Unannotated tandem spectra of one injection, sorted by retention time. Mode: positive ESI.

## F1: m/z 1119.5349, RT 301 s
++++, 60-100%: 155.070
+++, 25-60%: 259.107, 217.107, 173.081
++, 5-25%: 193.097, 111.044, 149.071, 365.170, 433.207, 156.074, 213.102, 231.113, 261.133, 83.050, 129.055, 303.133, 175.050, 649.306
+, 0-5%: 389.181, 260.111, 127.075, 175.087

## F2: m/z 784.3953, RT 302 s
++++, 60-100%: 155.070
+++, 25-60%: 173.081, 217.107
++, 5-25%: 111.044, 693.332, 156.074, 158.118, 261.133, 433.206, 114.092, 101.060, 83.050, 649.306, 389.180, 694.335
+, 0-5%: 129.055, 127.075, 605.280, 477.232, 218.111, 434.210, 650.311

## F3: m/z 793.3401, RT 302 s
++++, 60-100%: 149.073, 155.073
+++, 25-60%: 123.094, 219.080, 259.112, 193.100, 217.111, 365.170
++, 5-25%: 173.083, 111.046, 297.134, 255.138, 233.133, 323.113, 215.122, 513.234, 107.072, 241.101, 150.075, 281.118, 403.197, 175.089

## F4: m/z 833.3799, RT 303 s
++++, 60-100%: 155.070
+++, 25-60%: 833.377, 111.044, 173.081, 217.107
++, 5-25%: 129.055, 229.107, 433.206, 83.050, 156.074, 389.180, 101.060, 147.065
+, 0-5%: 175.075, 127.075, 123.081, 218.110, 199.096, 174.084, 185.081, 147.080, 112.048

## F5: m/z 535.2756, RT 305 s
++++, 60-100%: 129.091, 155.070
+++, 25-60%: 217.107, 173.081
++, 5-25%: 111.044, 433.206, 345.190, 130.094, 129.055, 103.076, 85.065, 218.110, 156.074, 149.071, 99.045, 89.060, 83.050, 158.118
+, 0-5%: 174.084, 191.127, 114.092, 133.101

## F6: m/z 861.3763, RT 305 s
++++, 60-100%: 155.070
+++, 25-60%: 219.076, 149.071, 217.107, 193.097, 259.107
++, 5-25%: 365.170, 173.081, 111.044, 433.207, 241.097, 175.087, 156.074, 303.133, 231.113, 107.070, 83.050, 129.055, 347.160, 281.113, 366.174, 261.133

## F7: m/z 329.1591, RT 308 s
++++, 60-100%: 155.070
+++, 25-60%: 113.060
++, 5-25%: 329.159, 156.074, 111.044, 83.050, 127.075, 251.080, 129.091
+, 0-5%: 273.064, 98.984, 129.055, 163.027, 223.091, 181.062, 285.134, 114.063

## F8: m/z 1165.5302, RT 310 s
++++, 60-100%: 1165.529
+++, 25-60%: 155.070
++, 5-25%: 217.111, 173.083, 111.045, 219.079, 156.075, 175.088
+, 0-5%: 473.209

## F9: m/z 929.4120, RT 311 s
++++, 60-100%: 155.070
+++, 25-60%: 219.076, 217.107, 173.081
++, 5-25%: 111.044, 433.207, 156.074, 261.133, 83.050, 220.080, 281.113, 389.180
+, 0-5%: 649.306, 127.075, 218.110, 107.071, 435.175, 199.096, 325.139, 263.102, 129.055, 434.210

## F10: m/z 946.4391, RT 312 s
++++, 60-100%: 155.070
+++, 25-60%: 219.076, 217.107, 173.081
++, 5-25%: 433.206, 111.044, 156.074, 261.133, 649.306, 281.113, 389.181, 83.050, 220.080
+, 0-5%: 435.174, 325.139, 107.070, 434.210, 199.096, 263.102, 127.075, 218.110, 929.412

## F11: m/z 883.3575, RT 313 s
++++, 60-100%: 883.357
+++, 25-60%: 155.070
++, 5-25%: 217.107, 173.081, 219.076, 111.044, 433.206
+, 0-5%: 389.180, 735.298, 261.133, 149.071, 156.076, 83.050, 709.316, 129.056, 605.280, 405.170, 649.320, 434.219, 717.295, 475.211, 127.077

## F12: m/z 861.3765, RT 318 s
++++, 60-100%: 155.070
+++, 25-60%: 219.076, 149.071, 217.107, 259.108, 173.081, 193.097, 365.170
++, 5-25%: 111.044, 433.206, 323.113, 213.102, 175.087, 175.050, 231.113, 261.133, 303.134, 107.072, 83.050, 156.074, 260.111, 129.055

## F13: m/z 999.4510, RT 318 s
++++, 60-100%: 155.070
+++, 25-60%: 173.081, 259.107, 111.044, 217.107, 193.097
++, 5-25%: 401.180, 365.170, 149.071, 213.102, 129.055, 185.081, 231.113, 83.050, 433.206, 175.050, 303.133, 241.097, 229.107, 156.074, 101.060, 260.111

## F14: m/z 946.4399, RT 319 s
++++, 60-100%: 155.070
+++, 25-60%: 219.076, 217.107, 173.081
++, 5-25%: 433.206, 111.044, 261.133, 156.074, 649.306, 281.113, 83.050, 325.139, 435.174, 220.079, 389.180
+, 0-5%: 107.071, 434.210, 218.110, 129.055, 263.102, 199.096, 127.075

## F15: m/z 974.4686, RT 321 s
++++, 60-100%: 155.070
+++, 25-60%: 219.076, 217.107, 173.081
++, 5-25%: 433.206, 111.044, 281.113, 261.133, 649.306, 156.074, 325.139, 83.050, 389.180, 220.079, 435.174
+, 0-5%: 107.071, 434.210, 929.412, 263.102, 199.096, 129.055, 218.110

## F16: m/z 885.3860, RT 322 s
++++, 60-100%: 155.070
+++, 25-60%: 219.076, 217.107, 173.081
++, 5-25%: 111.044, 389.180, 433.206, 156.074, 261.133, 83.050, 325.139, 281.113, 149.071, 220.079, 435.175
+, 0-5%: 605.281, 129.055, 263.103, 218.110, 127.075, 199.096, 237.087

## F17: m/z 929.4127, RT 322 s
++++, 60-100%: 155.070
+++, 25-60%: 219.076, 217.107, 173.081
++, 5-25%: 433.207, 111.044, 261.133, 281.113, 649.306, 156.074, 389.180, 325.139, 435.174, 220.079, 434.210, 107.071, 83.050, 218.110
+, 0-5%: 263.102, 199.096, 127.075, 650.310

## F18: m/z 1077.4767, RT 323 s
++++, 60-100%: 155.070
+++, 25-60%: 219.076, 259.107, 149.071, 217.107, 173.081, 193.097
++, 5-25%: 111.044, 365.170, 213.102, 433.206, 156.073, 175.087, 175.050, 231.113, 241.097, 83.050, 323.113, 303.133, 261.133, 129.055, 107.070

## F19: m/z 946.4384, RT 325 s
++++, 60-100%: 155.070
+++, 25-60%: 219.076, 217.107, 173.081
++, 5-25%: 433.206, 111.044, 261.133, 649.306, 281.113, 156.073, 325.139, 389.180, 435.174, 220.080, 83.050, 107.071, 434.210
+, 0-5%: 218.110, 263.102, 89.060, 929.411, 199.096

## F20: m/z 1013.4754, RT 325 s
++++, 60-100%: 155.070
+++, 25-60%: 259.107
++, 5-25%: 173.081, 111.044, 217.107, 193.097, 231.113, 303.134, 361.117, 251.080, 149.071, 213.102, 83.050, 156.074, 241.097, 129.055, 433.206, 175.050, 260.111, 365.170
+, 0-5%: 215.118, 127.075

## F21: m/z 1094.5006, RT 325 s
++++, 60-100%: 155.070
+++, 25-60%: 219.076, 259.107, 217.107, 149.071, 173.081, 193.097, 111.044
++, 5-25%: 365.170, 433.206, 213.102, 175.087, 323.115, 156.076, 1077.487, 175.050, 215.118, 261.134, 303.134, 83.050, 231.113, 129.055

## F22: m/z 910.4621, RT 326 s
++++, 60-100%: 155.070
++, 5-25%: 217.107, 173.081, 865.405, 111.044, 433.206, 156.074, 389.180, 83.050, 866.409
+, 0-5%: 129.055, 127.075, 910.460, 261.133, 199.096, 821.381, 218.110

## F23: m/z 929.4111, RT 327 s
++++, 60-100%: 155.070
+++, 25-60%: 219.076, 217.107, 173.081
++, 5-25%: 433.207, 111.044, 156.074, 261.133, 281.113, 649.306, 389.180, 325.139, 220.080, 435.173, 83.050
+, 0-5%: 434.210, 107.071, 218.110, 127.075, 263.102, 129.055, 199.096

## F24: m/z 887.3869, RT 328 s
++++, 60-100%: 887.388
+, 0-5%: 155.072

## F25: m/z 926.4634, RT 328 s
++++, 60-100%: 155.070
++, 5-25%: 173.081, 217.107, 111.044, 156.074, 865.405, 83.050, 433.206
+, 0-5%: 909.431, 389.180, 127.075, 866.409, 261.133, 129.055, 199.096, 910.435, 218.110, 174.084

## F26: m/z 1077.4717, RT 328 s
++++, 60-100%: 155.070
+++, 25-60%: 217.107, 219.076, 259.107, 149.071, 193.097, 173.081
++, 5-25%: 111.044, 365.171, 433.206, 213.102, 175.086, 156.074, 323.113, 175.050, 83.050, 231.113, 241.097, 261.133, 303.134, 107.072, 581.270

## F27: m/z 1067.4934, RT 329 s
++++, 60-100%: 155.070
+++, 25-60%: 173.081, 111.044, 217.107
++, 5-25%: 401.180, 200.237, 129.055, 433.207, 83.050, 185.081, 156.074, 229.107, 201.240, 389.180, 101.060, 617.281, 261.133
+, 0-5%: 127.075, 402.184, 649.307, 174.084, 199.096

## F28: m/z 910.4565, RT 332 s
++++, 60-100%: 155.070
++, 5-25%: 173.081, 217.107, 111.044, 156.074, 865.405, 433.207, 83.050
+, 0-5%: 389.180, 261.133, 127.075, 129.055, 199.096, 218.110, 866.408, 174.084, 910.448

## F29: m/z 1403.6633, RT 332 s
++++, 60-100%: 155.070
+++, 25-60%: 217.107
++, 5-25%: 173.081, 111.044, 433.206, 261.133, 83.050, 156.074, 649.306, 129.055
+, 0-5%: 127.075, 389.180, 199.096, 477.232, 218.110, 434.210, 113.060, 101.060, 865.403

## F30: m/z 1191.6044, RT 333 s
++++, 60-100%: 155.070
+++, 25-60%: 123.081
++, 5-25%: 217.107, 173.081, 865.405, 111.044, 271.144, 149.071, 156.074, 866.408, 433.206, 83.050, 327.206, 389.180
+, 0-5%: 129.055, 127.075, 199.096, 821.377, 218.110, 272.147, 261.133

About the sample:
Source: Homo sapiens
Mass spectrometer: Q Exactive
Study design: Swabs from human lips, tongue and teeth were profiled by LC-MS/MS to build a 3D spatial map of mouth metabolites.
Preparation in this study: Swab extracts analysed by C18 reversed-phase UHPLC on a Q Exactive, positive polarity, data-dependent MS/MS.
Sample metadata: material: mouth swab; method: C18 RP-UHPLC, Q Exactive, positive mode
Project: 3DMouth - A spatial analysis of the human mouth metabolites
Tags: Human, Swab, Mouth, Teeth
Repository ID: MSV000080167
